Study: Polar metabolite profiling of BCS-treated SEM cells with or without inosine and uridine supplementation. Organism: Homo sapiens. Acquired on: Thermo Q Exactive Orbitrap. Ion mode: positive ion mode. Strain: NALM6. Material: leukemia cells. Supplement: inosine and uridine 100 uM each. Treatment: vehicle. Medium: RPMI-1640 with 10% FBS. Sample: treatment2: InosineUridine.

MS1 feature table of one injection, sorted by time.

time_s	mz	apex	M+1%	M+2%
449	393.102	1.6e5	-	-
450	296.131	9.8e5	-	-
450	132.025	6.1e5	-	-
450	150.128	4.4e5	-	-
450	175.072	4.0e5	-	-
451	402.132	9.6e5	-	-
451	132.085	8.4e5	-	-
451	283.109	6.5e5	-	-
451	310.112	6.1e5	-	-
451	90.091	3.8e5	-	-
451	194.118	3.5e5	-	-
451	116.072	1.7e5	-	-
453	296.065	5.2e5	-	-
453	499.215	2.7e5	-	-
453	194.084	2.7e5	-	-
454	136.112	4.1e5	-	-
454	523.199	3.5e5	-	-
454	258.168	2.6e5	-	-
454	123.091	2.5e5	-	-
454	152.047	2.3e5	-	-
455	261.605	3.6e5	-	-
455	102.091	3.3e5	-	-
455	488.358	2.8e5	-	-
456	458.122	7.5e5	-	-
456	457.303	4.7e5	-	-
456	240.099	3.9e5	-	-
457	83.060	9.2e5	-	-
457	166.062	7.4e5	-	-
457	263.145	5.1e5	-	-
457	430.127	4.9e5	-	-
457	457.139	4.1e5	-	-
457	316.163	4.1e5	-	-
457	115.050	2.7e5	-	-
458	72.055	7.3e5	-	-
458	87.079	5.7e5	-	-
458	156.077	4.9e5	-	-
458	87.063	3.9e5	-	-
458	656.068	3.0e5	-	-
460	133.062	9.1e5	-	-
460	394.134	6.7e5	-	-
